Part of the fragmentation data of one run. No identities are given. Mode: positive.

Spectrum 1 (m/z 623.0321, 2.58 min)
{"mz": [623.032,540.003,477.983,558.014,475.988,455.981,393.961,415.964,541.006,413.968,331.940,351.948,457.976,289.925,353.944,478.983,391.966,290.910], "intensity": [100,84,32,30,21,18,17,11,10,9,8,7,5,4,4,4,4,4]}

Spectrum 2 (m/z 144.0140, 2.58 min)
{"mz": [112.990,111.982,126.000,144.013,113.994,70.946,80.004,98.982,127.995,114.988,121.927], "intensity": [100,48,24,24,7,4,2,2,2,2,2]}

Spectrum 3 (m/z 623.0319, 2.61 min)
{"mz": [623.032,540.003,477.983,558.014,393.960,475.988,455.980,413.969,415.965,541.006,331.939,351.948,289.927,457.976,287.929,478.984], "intensity": [100,85,33,28,18,17,16,11,11,10,9,6,5,4,4,4]}

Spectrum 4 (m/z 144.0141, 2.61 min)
{"mz": [112.990,144.015,111.982,125.999,113.996,98.984,114.987,127.003], "intensity": [100,29,29,16,5,3,3,2]}

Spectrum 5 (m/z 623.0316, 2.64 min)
{"mz": [623.031,540.003,477.983,558.015,393.961,475.988,455.980,415.965,413.968,541.006,331.940,351.946,457.979,289.926,395.955,478.984,559.017,353.943], "intensity": [100,85,32,31,20,20,16,13,12,10,9,8,6,5,5,4,4,4]}

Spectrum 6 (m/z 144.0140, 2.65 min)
{"mz": [112.990,111.982,126.000,144.014,113.994,114.987,98.985,80.004,127.998,84.966], "intensity": [100,35,29,28,7,5,4,3,2,2]}

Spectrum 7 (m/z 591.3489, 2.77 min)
{"mz": [278.172,279.176,233.110,234.114,117.032,191.059], "intensity": [100,21,16,2,2,2]}

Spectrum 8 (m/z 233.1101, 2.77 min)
{"mz": [218.086,203.060,191.057,204.067,205.074,233.111,217.076,91.010,117.032,178.048,115.017,202.052,192.066,155.051,129.034,190.050,216.068,141.037], "intensity": [100,96,71,68,47,45,43,42,34,34,22,22,21,20,17,17,16,13]}

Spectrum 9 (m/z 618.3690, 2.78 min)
{"mz": [278.172,540.004,477.984,558.014,279.176,475.988,393.961,455.980,233.111,415.964,413.966,331.940,351.946,457.978,541.007,289.925,349.951,290.912], "intensity": [100,74,31,26,21,17,15,14,14,10,9,9,6,5,5,3,3,3]}

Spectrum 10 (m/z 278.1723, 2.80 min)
{"mz": [191.058,117.031,218.085,233.110,105.029,205.076,91.011,155.054,179.057,204.067,278.172,203.061,178.049,192.064,129.033,193.073,219.089,234.113], "intensity": [100,76,70,69,62,57,56,40,36,32,32,31,28,24,23,15,13,12]}

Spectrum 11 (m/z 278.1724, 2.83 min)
{"mz": [191.058,233.110,117.031,218.085,205.075,105.030,155.054,91.011,179.056,204.068,278.173,178.050,203.060,192.063,129.034,193.075,219.089,115.016], "intensity": [100,73,65,64,56,48,43,42,35,32,28,27,26,19,16,13,13,12]}

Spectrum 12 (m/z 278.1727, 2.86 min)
{"mz": [191.059,233.110,117.032,218.086,105.029,205.076,155.054,179.057,91.011,203.062,192.065,278.171,129.033,178.048,204.065,234.113,118.037,193.072], "intensity": [100,79,76,73,62,54,50,45,43,34,32,32,29,29,24,13,11,11]}

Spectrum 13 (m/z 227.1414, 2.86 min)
{"mz": [209.128,153.059,125.060,210.134,123.042,154.064,167.076,149.061,149.098,109.063,151.079,95.008,105.029,109.026,81.023,135.048,152.978,119.047], "intensity": [100,22,16,10,9,8,8,7,5,4,4,4,4,3,3,3,3,3]}

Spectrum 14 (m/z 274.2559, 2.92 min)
{"mz": [274.256,256.244,106.046,88.031,102.050,70.017,230.226,212.213,257.244,205.073,91.011,85.055,71.038,117.029,255.153,161.065,204.062,137.062], "intensity": [100,22,13,9,5,5,4,2,2,2,1,1,1,1,1,1,1,1]}

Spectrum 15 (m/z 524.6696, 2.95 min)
{"mz": [160.012,333.076,106.024,113.998,201.039,334.083,259.052,173.041,217.042,191.053,260.054,305.106,161.012,407.132,107.027,213.046,410.176,174.033], "intensity": [100,40,23,21,16,9,9,9,7,7,6,6,6,4,4,4,4,4]}

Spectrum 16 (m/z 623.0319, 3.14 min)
{"mz": [623.032,540.003,477.984,558.013,475.989,393.960,455.981,413.969,415.963,541.005,331.940,351.947,289.926,353.944,457.978,333.937,373.954,269.918], "intensity": [100,90,35,29,22,19,16,15,11,11,11,8,6,5,5,4,4,4]}

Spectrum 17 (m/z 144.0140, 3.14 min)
{"mz": [112.990,144.014,111.982,126.002,113.993,113.979,85.974,80.004,70.945,84.966,114.986,127.004,127.995,96.968], "intensity": [100,55,43,36,6,5,4,4,4,4,3,3,2,2]}

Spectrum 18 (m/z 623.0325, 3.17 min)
{"mz": [623.032,540.004,477.984,558.014,393.960,455.980,475.986,413.969,415.964,541.005,331.940,351.948,289.926,457.977,353.944,291.921,559.014,290.909], "intensity": [100,83,31,31,20,18,15,12,11,10,8,6,6,5,4,4,3,3]}

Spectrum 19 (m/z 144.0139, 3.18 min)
{"mz": [112.990,126.000,111.983,144.015,113.992,84.964,85.973,114.985,98.983,121.928,98.056,100.034], "intensity": [100,34,32,26,7,5,5,3,3,3,3,2]}

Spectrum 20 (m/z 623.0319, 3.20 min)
{"mz": [623.032,540.003,558.014,477.983,475.988,393.960,455.981,413.968,415.963,541.005,331.940,351.947,289.926,395.957,457.978,478.984,353.942,373.953], "intensity": [100,94,32,30,21,19,19,15,13,11,11,8,5,5,4,4,4,4]}

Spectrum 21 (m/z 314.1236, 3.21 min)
{"mz": [268.079,286.092,269.085,212.084,137.061,312.310,123.043,256.245,95.041,184.083,193.092,287.096,159.085,155.077,97.020,155.942,96.045,111.039], "intensity": [100,21,15,13,9,8,6,6,5,5,4,4,4,4,4,4,3,3]}

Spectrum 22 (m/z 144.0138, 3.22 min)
{"mz": [112.990,111.982,126.001,144.014,113.992,70.946,80.003,85.971,98.984,130.030], "intensity": [100,31,24,24,4,3,3,3,2,2]}

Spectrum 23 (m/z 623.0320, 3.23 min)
{"mz": [623.032,540.003,477.984,558.014,475.988,393.960,455.981,413.969,415.963,541.005,331.938,351.949,457.978,289.927,353.944,291.922,478.981,329.943], "intensity": [100,98,36,31,22,21,20,13,13,12,10,8,7,6,5,5,4,4]}

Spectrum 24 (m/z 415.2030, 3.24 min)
{"mz": [119.047,91.010,135.044,107.046,120.051,413.286,133.029,151.077,175.081,123.047,111.004,101.018,163.078], "intensity": [100,11,11,10,9,5,3,3,2,2,2,2,2]}

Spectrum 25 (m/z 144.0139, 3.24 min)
{"mz": [112.990,111.982,144.013,126.000,113.993,127.002,114.985,98.984,70.947,71.955], "intensity": [100,36,33,29,8,4,4,4,4,2]}

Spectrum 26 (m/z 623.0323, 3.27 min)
{"mz": [623.033,540.003,477.984,558.016,393.961,475.989,455.981,413.969,415.965,541.004,331.939,351.947,289.926,395.955,287.930,353.944,478.981,457.976], "intensity": [100,85,35,29,20,18,17,13,13,10,9,6,6,5,5,4,4,4]}

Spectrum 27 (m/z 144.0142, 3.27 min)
{"mz": [112.990,126.001,144.015,111.983,113.996,114.987,127.007,121.928,98.986], "intensity": [100,29,29,23,6,4,4,4,4]}

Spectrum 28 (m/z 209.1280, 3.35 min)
{"mz": [209.129,179.079,194.105,193.094,150.033,153.058,178.067,148.051,137.024,198.969,138.030,149.055], "intensity": [100,30,29,27,11,9,8,8,8,7,7,6]}

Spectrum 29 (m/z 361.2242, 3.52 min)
{"mz": [361.226,359.233,104.992,163.047,137.024,197.054,79.007,123.005], "intensity": [100,21,18,13,5,5,4,4]}

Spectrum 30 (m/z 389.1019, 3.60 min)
{"mz": [225.019,223.040,226.021,299.046,283.016,300.050,167.027,224.040,148.989,301.041,227.002,113.020,168.025,207.008,387.250,169.057,125.059,335.179], "intensity": [100,46,32,32,14,12,10,9,9,9,8,8,7,6,6,6,5,5]}

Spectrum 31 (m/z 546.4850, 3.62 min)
{"mz": [546.487,528.475,529.475,510.459,107.045,322.257,511.467,175.121,201.140,163.116,191.151,530.475,123.079,95.046,254.193,160.100,109.062,159.089], "intensity": [100,23,10,4,4,3,3,2,2,2,2,2,2,2,2,2,2,1]}

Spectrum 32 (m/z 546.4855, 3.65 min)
{"mz": [546.485,528.473,529.478,137.098,191.154,510.466,322.259,336.276,123.079,95.044,530.484,177.133,149.099,107.046,109.061,119.047,175.118,189.135], "intensity": [100,22,10,4,3,2,2,2,2,2,2,2,1,1,1,1,1,1]}

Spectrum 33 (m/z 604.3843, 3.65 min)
{"mz": [177.098,207.077,263.146,163.045,178.102,121.027,219.113,264.148,87.000,208.078,161.064,217.099,164.051,189.061,425.220,267.103,141.055], "intensity": [100,64,59,24,17,13,10,7,6,6,6,5,3,2,2,2,2]}

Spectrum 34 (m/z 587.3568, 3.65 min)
{"mz": [177.098,207.076,263.145,558.014,178.102,219.112,123.043,217.099,237.087,163.047,87.000,121.026,329.152,133.065,179.038,253.117,303.139,311.274], "intensity": [100,48,43,24,19,9,9,8,8,8,7,7,6,5,5,5,5,5]}

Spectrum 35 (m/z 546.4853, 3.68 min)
{"mz": [546.486,528.476,529.479,510.461,191.152,135.082,137.098,163.119,336.276,511.472,95.043,254.190,322.260,530.484,123.080,123.005,177.135,161.104], "intensity": [100,26,13,5,3,3,3,2,2,2,2,2,2,2,2,2,2,1]}

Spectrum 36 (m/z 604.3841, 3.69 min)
{"mz": [177.099,263.146,207.076,163.045,217.098,219.113,178.102,87.000,264.150,121.027,208.082,125.058,122.031,161.029,195.072,307.142,267.097,141.058], "intensity": [100,62,46,25,12,12,10,10,8,7,3,3,3,3,3,3,3,3]}

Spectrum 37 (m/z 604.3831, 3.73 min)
{"mz": [177.099,263.145,207.076,178.102,163.045,219.112,264.149,217.103,208.084,579.927,87.000,121.030,161.065,209.058,189.065,137.025,341.145,111.040], "intensity": [100,67,59,27,20,16,14,11,8,7,7,6,5,5,5,5,4,4]}

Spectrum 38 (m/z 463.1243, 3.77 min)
{"mz": [299.046,225.020,223.040,300.046,301.044,226.021,284.993,281.033,224.041,167.025,355.058,283.013,227.016,207.007,297.066,285.993,356.058,282.034], "intensity": [100,75,54,25,15,14,13,11,10,9,8,8,8,5,5,3,3,3]}

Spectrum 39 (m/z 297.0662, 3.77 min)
{"mz": [283.012,266.980,225.020,284.013,265.002,267.981,285.011,268.978,227.001,72.999,248.967,281.032,282.037,91.014,226.018,265.999,228.976,249.967], "intensity": [100,58,26,19,13,13,11,9,6,6,6,6,5,5,5,4,3,3]}

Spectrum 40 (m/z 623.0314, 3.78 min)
{"mz": [623.031,540.003,477.983,558.015,393.961,475.987,455.982,413.968,620.440,415.965,541.006,331.939,289.924,351.948,619.437,395.955,478.986,291.922], "intensity": [100,89,36,29,18,18,13,12,11,10,10,9,7,7,6,5,5,5]}

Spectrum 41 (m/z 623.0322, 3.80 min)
{"mz": [623.032,540.002,558.014,477.984,475.987,393.960,455.980,413.969,415.963,541.006,331.940,351.947,289.927,457.975,353.944,309.936,287.931,333.934], "intensity": [100,96,34,33,22,18,16,13,12,11,11,9,8,6,4,4,4,4]}

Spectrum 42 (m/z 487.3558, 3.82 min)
{"mz": [487.357,123.004,107.045,138.027,209.054,305.145,124.008,111.041,121.062,135.009,321.226,133.063,207.076,283.103,139.036,105.028,124.048], "intensity": [100,2,2,2,1,1,1,1,1,1,1,1,1,1,1,1,1]}

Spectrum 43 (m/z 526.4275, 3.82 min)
{"mz": [523.597,524.603,123.044,181.056,177.100,133.045,209.052,123.005,195.074,267.111,89.020,293.121,281.116,124.083,121.062,249.093,207.074,95.041], "intensity": [100,23,6,5,5,4,4,4,4,4,4,4,4,4,3,3,3,3]}

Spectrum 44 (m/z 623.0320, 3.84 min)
{"mz": [623.032,540.004,477.984,558.015,475.987,393.961,455.981,415.964,413.966,541.006,331.940,351.949,457.980,478.983,291.922,289.925,395.957,559.022], "intensity": [100,87,36,26,20,20,18,13,10,9,7,7,5,4,4,4,4,4]}

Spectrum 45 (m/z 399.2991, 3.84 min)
{"mz": [399.300,123.044,123.079,163.079,296.280,139.041,137.060,183.036,193.055], "intensity": [100,11,8,4,4,3,3,3,3]}

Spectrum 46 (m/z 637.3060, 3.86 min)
{"mz": [581.241,525.177,393.076,337.010,582.245,637.305,526.180,147.084,469.112,583.249,394.080,239.024,338.014,295.093,635.128,527.182], "intensity": [100,41,40,32,31,27,12,8,8,7,6,4,4,3,3,2]}

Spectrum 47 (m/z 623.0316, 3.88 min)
{"mz": [623.032,540.002,477.984,558.014,475.988,393.959,455.982,415.962,541.003,413.967,331.941,351.949,457.974,373.955,289.927,353.943,478.980,559.027], "intensity": [100,79,30,27,18,17,15,13,11,8,8,6,4,4,4,4,4,4]}

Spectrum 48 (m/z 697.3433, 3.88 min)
{"mz": [659.289,581.241,637.305,660.292,582.245,525.177,638.312,393.077,337.010,583.247,526.179,639.311,661.294,677.299,311.281,309.262,394.082], "intensity": [100,73,41,26,25,19,16,14,8,8,5,4,3,3,2,2,2]}

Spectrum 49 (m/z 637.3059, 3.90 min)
{"mz": [581.241,393.077,525.177,337.008,582.248,634.457,637.306,469.111,526.185,147.082,184.045,635.456,394.085,311.281,583.250,197.053,235.107,193.059], "intensity": [100,58,53,44,32,25,23,19,16,12,9,8,7,6,6,6,6,5]}

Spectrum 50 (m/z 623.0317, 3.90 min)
{"mz": [623.033,540.003,477.984,558.014,393.962,475.989,455.982,413.969,415.964,541.005,331.941,457.975,351.945,353.941,289.924,559.011,373.955,478.978], "intensity": [100,99,30,29,19,16,15,11,9,8,8,5,5,4,4,4,4,4]}

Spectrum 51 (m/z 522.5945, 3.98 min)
{"mz": [522.593,299.046,300.046,301.044,167.025,344.962,345.964,149.011,168.025,346.960,225.021,302.049,169.022,239.072,282.035,284.017,72.999,283.013], "intensity": [100,33,24,20,20,9,8,8,7,7,5,4,4,4,4,4,4,3]}

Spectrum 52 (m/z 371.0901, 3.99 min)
{"mz": [284.992,299.045,268.960,72.999,266.980,285.993,303.005,283.014,91.014,167.025,300.047,286.990,269.961,304.004,169.004,284.014,149.012,281.033], "intensity": [100,53,31,27,25,24,22,18,17,15,15,14,9,6,6,6,6,6]}

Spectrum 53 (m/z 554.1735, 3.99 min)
{"mz": [299.045,223.040,355.058,225.020,284.992,356.058,300.046,357.056,224.041,285.992,301.044,303.004,371.090,226.021,359.017,91.014,227.016,281.034], "intensity": [100,98,97,67,65,34,25,19,19,15,15,13,12,11,11,9,9,9]}

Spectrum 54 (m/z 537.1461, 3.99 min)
{"mz": [355.057,299.046,284.992,223.040,225.021,356.058,303.003,285.991,300.046,371.091,357.058,224.040,301.042,72.999,91.013,167.026,266.981,226.020], "intensity": [100,81,79,64,48,36,21,21,19,16,15,14,14,13,12,11,11,10]}

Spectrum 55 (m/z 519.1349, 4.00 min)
{"mz": [299.045,167.025,300.044,344.962,517.372,239.074,225.019,281.031,283.014,149.013,270.299,415.027,301.036,123.007,169.019,139.039,342.980,517.277], "intensity": [100,49,24,23,22,11,11,11,11,10,10,9,9,9,9,8,8,8]}

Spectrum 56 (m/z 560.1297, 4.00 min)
{"mz": [560.129,301.044,359.060,299.045,358.053,225.039,302.047,224.039,300.051,225.023,255.095,227.021,286.993,195.075,221.055,303.043,194.055,501.380], "intensity": [100,44,39,35,33,29,29,28,26,26,24,23,21,16,16,15,15,15]}

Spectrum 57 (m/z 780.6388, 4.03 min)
{"mz": [780.641,184.045,132.066,199.107,104.067,195.071,181.092,197.051,185.091,225.036,309.260,284.992,383.235,473.232,109.025,721.328,597.495,359.016], "intensity": [100,17,10,8,6,4,4,4,4,4,3,3,3,3,3,3,3,3]}

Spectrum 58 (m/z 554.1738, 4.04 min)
{"mz": [551.629,355.059,223.039,299.046,284.992,225.019,356.059,550.628,285.996,224.042,300.046,123.043,181.054,552.630,309.148,235.111,303.004,551.359], "intensity": [100,76,70,61,47,44,33,26,23,21,21,18,17,16,15,14,14,14]}

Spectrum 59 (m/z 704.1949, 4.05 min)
{"mz": [299.045,355.057,223.040,359.017,356.057,429.082,184.046,225.019,300.047,357.056,284.992,301.042,224.041,360.015,371.091,701.489,167.025,226.022], "intensity": [100,100,70,45,37,33,30,25,23,22,22,20,19,17,16,13,13,10]}

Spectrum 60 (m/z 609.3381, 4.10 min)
{"mz": [609.339,607.527,607.325,323.130,137.062,181.055,606.388,265.086,137.023,183.034,269.117,309.115,311.133,579.930,349.145,123.003,237.089], "intensity": [100,76,7,3,3,2,2,2,2,2,2,2,2,2,2,2,2]}

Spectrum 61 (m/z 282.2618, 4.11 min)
{"mz": [102.050,109.060,86.015,95.042,119.049,111.043,91.010,110.027,247.224,266.986,83.041,123.043,97.021,133.065,151.115,69.020,79.008,165.063], "intensity": [100,85,82,76,56,49,49,45,43,43,42,42,41,40,38,37,37,37]}

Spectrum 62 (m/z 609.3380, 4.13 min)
{"mz": [607.526,609.338,607.329,309.114,197.054,607.401], "intensity": [100,88,6,2,2,2]}

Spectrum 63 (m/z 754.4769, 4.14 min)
{"mz": [185.089,167.076,369.216,754.477,143.037,370.219,111.041,186.093,351.204,203.103,168.080,553.334,121.063,184.047,327.166,149.063,125.023,391.200], "intensity": [100,58,42,28,14,10,9,9,8,6,6,5,5,4,4,3,3,2]}

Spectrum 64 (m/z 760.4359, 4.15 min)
{"mz": [760.437,184.046,391.201,575.319,185.089,186.090,167.076,123.004,576.314,144.041,207.074,392.203], "intensity": [100,18,7,6,3,2,2,2,2,1,1,1]}

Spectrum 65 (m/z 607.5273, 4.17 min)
{"mz": [607.527,177.100,207.075,263.142,323.132,97.024,283.242,309.149,179.077,605.299,121.025,123.044,87.000,123.006,293.155,137.023,178.102,293.120], "intensity": [100,3,2,2,1,1,1,1,1,1,1,1,1,1,1,1,1,1]}

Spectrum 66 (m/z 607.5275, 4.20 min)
{"mz": [607.527,207.076,177.098,123.004,323.129,137.022,209.055,263.142,153.018,605.368,349.148,195.072,197.053,605.424,605.317,195.093,329.146,208.076], "intensity": [100,2,2,1,1,1,1,1,1,1,1,1,1,1,1,1,1,1]}

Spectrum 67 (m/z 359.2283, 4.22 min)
{"mz": [359.230,357.246,109.024,165.061,121.066,139.039,316.914,357.202,86.052,183.033], "intensity": [100,12,12,9,8,5,4,4,4,4]}

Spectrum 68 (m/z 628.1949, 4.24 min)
{"mz": [355.058,299.045,223.040,284.992,356.059,225.020,359.016,357.056,371.090,300.046,167.025,285.992,224.041,360.018,72.999,301.043,303.005,281.033], "intensity": [100,69,61,51,36,33,32,19,18,18,12,12,11,10,10,10,9,9]}

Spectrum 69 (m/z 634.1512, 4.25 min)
{"mz": [634.151,357.056,301.043,225.035,358.054,223.040,286.991,356.057,227.017,359.054,224.042,300.048,361.014,302.044,355.057,285.992,362.012,299.050], "intensity": [100,65,48,32,32,30,29,26,24,24,22,20,19,18,17,17,16,15]}

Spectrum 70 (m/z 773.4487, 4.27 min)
{"mz": [773.448,185.089,167.076,186.093,770.500,391.199,405.216,589.333,199.107,143.036,168.080,370.219,181.093,111.042,369.215,575.316,383.231,200.109], "intensity": [100,5,4,2,2,2,1,1,1,1,1,1,1,1,1,1,1,1]}

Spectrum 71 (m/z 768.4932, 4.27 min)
{"mz": [185.089,167.076,768.494,369.216,199.107,181.094,143.036,383.232,186.092,370.220,111.041,351.205,125.059,203.102,168.080,200.110,121.063,327.167], "intensity": [100,59,38,36,32,18,16,15,12,9,9,8,7,6,6,4,4,3]}

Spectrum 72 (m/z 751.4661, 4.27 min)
{"mz": [311.280,185.089,167.076,312.283,369.213,143.036,199.107,181.094,111.041,121.061,132.026,125.020,123.001,195.071,749.546,235.110,749.415,203.102], "intensity": [100,50,44,33,17,14,13,13,12,12,10,10,9,8,8,7,7,7]}

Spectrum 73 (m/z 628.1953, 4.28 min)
{"mz": [355.058,284.992,299.045,223.041,359.017,356.059,225.020,357.056,285.990,371.090,224.041,300.049,373.070,226.021,297.069,301.045,303.004,360.019], "intensity": [100,52,49,44,37,36,32,16,15,13,13,12,11,11,11,11,11,11]}

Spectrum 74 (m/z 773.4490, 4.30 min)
{"mz": [773.448,355.057,299.045,223.042,359.013,167.076,185.088,371.087,429.082,225.020,373.067,771.499,284.991,267.101,589.332,181.055,167.027,405.216], "intensity": [100,21,10,10,9,5,5,5,5,3,3,3,3,3,2,2,2,2]}

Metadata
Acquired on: impact HD
Study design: and exo-metabolomes of different Pseudo-nitzschia multistriata diatom strains were profiled by LC-MS/MS. Cell pellets (endometabolome) and culture medium extracts (exometabolome) from many strains were analysed, together with medium blanks and QC runs.
This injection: run type: blank
Data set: Pseudo-nitzschia multistriata
Repository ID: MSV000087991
